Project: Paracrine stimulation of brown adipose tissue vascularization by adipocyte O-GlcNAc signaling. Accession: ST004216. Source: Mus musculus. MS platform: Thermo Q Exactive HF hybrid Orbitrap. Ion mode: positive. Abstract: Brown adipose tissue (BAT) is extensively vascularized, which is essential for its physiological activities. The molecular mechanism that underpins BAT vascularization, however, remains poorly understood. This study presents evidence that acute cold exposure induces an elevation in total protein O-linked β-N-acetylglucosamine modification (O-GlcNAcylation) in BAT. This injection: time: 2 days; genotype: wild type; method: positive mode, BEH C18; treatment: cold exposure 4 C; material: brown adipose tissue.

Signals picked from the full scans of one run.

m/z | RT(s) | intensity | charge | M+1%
134.0901 | 195 | 5.3e5 | - | -
263.0399 | 195 | 4.2e5 | - | -
174.0854 | 195 | 3.8e5 | - | -
164.1232 | 196 | 3.2e6 | 1 | 12
165.1072 | 196 | 1.3e6 | 1 | 11
148.1060 | 196 | 1.2e6 | 1 | 10
136.1060 | 196 | 9.7e5 | 1 | 11
137.1123 | 196 | 9.6e5 | 1 | 9
190.0834 | 196 | 8.2e5 | - | -
149.0791 | 196 | 6.3e5 | - | -
226.1235 | 196 | 6.2e5 | - | -
179.1229 | 196 | 5.9e5 | 1 | 16
173.0790 | 196 | 4.2e5 | - | -
209.9213 | 196 | 3.6e5 | - | -
414.2184 | 196 | 8.2e5 | 1 | 25
208.1162 | 196 | 7.9e5 | 1 | 23
161.9815 | 196 | 7.4e5 | - | -
139.9635 | 196 | 4.1e5 | - | -
118.0864 | 197 | 3.7e6 | - | -
84.9598 | 197 | 2.5e6 | - | -
132.9584 | 197 | 1.8e6 | - | -
126.9716 | 197 | 5.7e5 | - | -
159.0918 | 197 | 2.0e6 | 1 | 12
146.0602 | 197 | 1.9e6 | 1 | 10
118.0652 | 197 | 1.0e6 | 1 | 10
206.0947 | 197 | 9.2e5 | 1 | 10
139.0731 | 197 | 8.9e5 | - | -
144.0809 | 197 | 8.7e5 | - | -
132.0809 | 197 | 8.6e5 | - | -
170.0601 | 197 | 4.6e5 | 1 | 15
133.9662 | 197 | 4.4e5 | - | -
275.1059 | 197 | 4.3e5 | - | -
409.1870 | 197 | 3.6e5 | - | -
131.9506 | 198 | 1.9e6 | - | -
130.0653 | 198 | 1.3e6 | 1 | 12
97.9689 | 198 | 1.0e6 | - | -
160.0759 | 198 | 6.3e5 | - | -
195.1130 | 198 | 3.7e5 | - | -
149.9612 | 200 | 2.8e6 | - | -
98.9843 | 200 | 1.2e6 | - | -
218.1388 | 201 | 5.6e5 | - | -
244.1544 | 204 | 2.4e6 | 1 | 13
115.0755 | 204 | 4.3e5 | - | -
231.1704 | 204 | 3.9e5 | 1 | 12
276.1805 | 205 | 9.4e5 | 1 | 14
141.9588 | 205 | 4.8e6 | - | -
128.9509 | 205 | 1.1e6 | - | -
143.9592 | 206 | 1.6e6 | - | -
218.1388 | 206 | 6.7e5 | 1 | 11
136.0619 | 207 | 4.1e5 | - | -
118.0864 | 209 | 3.2e6 | - | -
132.9584 | 209 | 1.5e6 | - | -
192.0657 | 209 | 3.5e5 | - | -
295.1287 | 210 | 5.6e5 | 1 | 15
330.2022 | 210 | 3.3e5 | 1 | 16
143.9592 | 211 | 1.7e6 | - | -
191.9720 | 211 | 5.5e5 | - | -
272.1787 | 212 | 9.5e5 | 2 | 24
125.9864 | 212 | 3.6e5 | - | -
192.0691 | 214 | 2.0e6 | 1 | 8
144.0657 | 214 | 8.8e5 | - | -
214.0510 | 214 | 6.5e5 | - | -
246.1700 | 214 | 1.2e6 | 1 | 12
143.9592 | 215 | 1.7e6 | - | -
161.9698 | 215 | 9.9e5 | - | -
125.9864 | 215 | 3.4e5 | - | -
292.6063 | 217 | 1.1e6 | 2 | 23
227.5750 | 217 | 5.4e5 | - | -
114.0915 | 217 | 3.6e6 | 1 | 14
206.0562 | 217 | 4.6e5 | 1 | 8
322.1922 | 217 | 3.4e5 | 2 | 38
174.0221 | 218 | 8.3e5 | 1 | 8
136.0735 | 218 | 7.4e5 | - | -
231.1705 | 219 | 1.1e6 | 1 | 11
130.1592 | 220 | 3.8e6 | 1 | 11
231.1205 | 220 | 6.5e5 | 1 | 10
105.9349 | 220 | 5.9e5 | - | -
141.9588 | 220 | 4.9e6 | - | -
149.9612 | 220 | 2.8e6 | - | -
73.0649 | 220 | 2.2e6 | - | -
143.9592 | 220 | 1.8e6 | - | -
132.9584 | 220 | 1.6e6 | - | -
91.0391 | 220 | 1.0e6 | - | -
89.9400 | 220 | 4.3e5 | - | -
209.1386 | 220 | 3.7e5 | - | -
130.1593 | 221 | 4.7e6 | 1 | 9
115.0755 | 221 | 2.2e6 | 1 | 12
118.9428 | 221 | 6.9e5 | - | -
307.1870 | 221 | 5.0e5 | 2 | 30
137.0579 | 222 | 9.3e5 | 1 | 6
115.0755 | 222 | 4.4e6 | 1 | 6
116.9721 | 222 | 1.3e6 | - | -
116.9860 | 222 | 1.2e6 | - | -
137.0575 | 223 | 9.7e5 | 1 | 6
286.1761 | 223 | 4.7e5 | 1 | 14
357.7107 | 225 | 4.0e5 | 2 | 30
266.1387 | 225 | 3.5e5 | - | -
118.0864 | 226 | 3.1e6 | - | -
149.9612 | 226 | 2.7e6 | - | -
84.9598 | 226 | 2.5e6 | - | -
132.9584 | 226 | 1.7e6 | - | -
428.2503 | 226 | 7.3e5 | 1 | 20
125.9864 | 228 | 3.5e5 | - | -
141.9588 | 228 | 4.5e6 | - | -
118.0864 | 228 | 3.1e6 | - | -
149.9612 | 229 | 2.7e6 | - | -
73.0649 | 229 | 2.5e6 | - | -
181.9874 | 229 | 2.4e6 | - | -
143.9592 | 229 | 1.8e6 | - | -
329.5219 | 229 | 7.8e5 | 3 | 45
90.9478 | 229 | 5.9e5 | - | -
310.5148 | 229 | 4.5e5 | 3 | 49
159.9694 | 229 | 1.4e6 | - | -
422.2323 | 229 | 5.0e5 | 2 | 42
320.1240 | 230 | 8.9e5 | 1 | 14
261.1445 | 230 | 6.6e5 | 1 | 11
116.9721 | 231 | 1.3e6 | 1 | 3
530.2942 | 231 | 4.8e5 | 1 | 21
125.9864 | 233 | 3.6e5 | - | -
84.9598 | 234 | 2.6e6 | - | -
141.9588 | 234 | 4.6e6 | - | -
73.0649 | 234 | 2.6e6 | - | -
143.9592 | 234 | 1.9e6 | - | -
132.9584 | 234 | 1.8e6 | - | -
193.9885 | 234 | 1.7e6 | 1 | 5
153.9959 | 234 | 7.2e5 | - | -
118.9675 | 234 | 5.4e5 | - | -
186.0222 | 234 | 4.4e5 | - | -
288.9702 | 234 | 3.6e5 | - | -
252.1232 | 235 | 1.0e6 | 1 | 12
145.0861 | 236 | 3.9e5 | - | -
172.9772 | 237 | 3.3e6 | - | -
84.9598 | 237 | 2.7e6 | - | -
149.9612 | 237 | 2.6e6 | - | -
118.0864 | 238 | 3.0e6 | - | -
113.9639 | 238 | 1.5e6 | - | -
116.9721 | 238 | 1.3e6 | - | -
141.9588 | 238 | 4.5e6 | - | -
143.9592 | 238 | 1.8e6 | - | -
73.0649 | 239 | 2.6e6 | - | -
132.9584 | 239 | 1.9e6 | - | -
449.2033 | 239 | 7.3e5 | 1 | 23
473.5790 | 239 | 3.4e5 | 3 | 74
169.0473 | 240 | 3.2e6 | 1 | 6
129.0548 | 240 | 2.5e6 | 1 | 6
101.0235 | 240 | 1.9e6 | 1 | 4
192.1055 | 240 | 1.7e6 | 1 | 8
116.9861 | 240 | 1.4e6 | - | -
147.0654 | 240 | 1.3e6 | 1 | 6
175.0790 | 240 | 9.2e5 | 1 | 10
250.0135 | 240 | 4.6e5 | - | -
125.9864 | 240 | 3.7e5 | - | -
246.9901 | 240 | 3.4e5 | - | -
73.0649 | 241 | 2.7e6 | - | -
265.1547 | 241 | 3.5e5 | - | -
117.9799 | 243 | 3.6e5 | - | -
311.1868 | 244 | 5.2e5 | 3 | 50
160.1335 | 244 | 5.1e5 | - | -
289.1216 | 244 | 4.2e5 | 1 | 12
118.0864 | 244 | 3.0e6 | - | -
84.9598 | 244 | 2.7e6 | - | -
132.9584 | 245 | 1.9e6 | - | -
235.1806 | 245 | 4.2e5 | 1 | 13
252.1231 | 246 | 8.6e5 | 1 | 13
116.9860 | 246 | 1.4e6 | - | -
84.9598 | 248 | 2.7e6 | - | -
87.0806 | 248 | 1.5e6 | - | -
320.1603 | 248 | 6.5e5 | 1 | 17
220.0640 | 249 | 3.6e5 | - | -
435.1876 | 249 | 4.0e5 | 1 | 22
159.9694 | 250 | 1.3e6 | 1 | 3
338.1892 | 250 | 5.8e5 | 3 | 55
87.0806 | 251 | 1.8e6 | - | -
116.9861 | 251 | 1.4e6 | - | -
91.0391 | 251 | 1.3e6 | - | -
302.1962 | 251 | 1.0e6 | 1 | 18
245.1861 | 252 | 7.1e5 | 1 | 14
125.9864 | 252 | 3.6e5 | - | -
141.9588 | 253 | 4.4e6 | - | -
161.9698 | 253 | 1.0e6 | - | -
149.0236 | 253 | 9.0e5 | - | -
73.0649 | 254 | 2.9e6 | - | -
141.9588 | 255 | 4.4e6 | - | -
132.9584 | 255 | 2.0e6 | - | -
194.0814 | 255 | 1.7e6 | 1 | 10
84.9598 | 256 | 2.8e6 | - | -
119.9506 | 256 | 4.9e5 | - | -
216.0633 | 256 | 3.4e5 | - | -
161.9698 | 257 | 9.7e5 | 1 | 4
159.9694 | 257 | 1.3e6 | - | -
135.0442 | 258 | 2.1e6 | 1 | 8
116.9860 | 258 | 1.5e6 | - | -
84.9598 | 258 | 2.8e6 | - | -
113.0962 | 258 | 2.0e6 | 1 | 8
91.0391 | 258 | 1.3e6 | - | -
153.0888 | 258 | 9.9e5 | 1 | 8
509.2687 | 258 | 5.3e5 | 3 | 75
95.0857 | 258 | 5.2e5 | - | -
382.2029 | 258 | 3.8e5 | 2 | 43
149.0235 | 259 | 4.1e6 | - | -
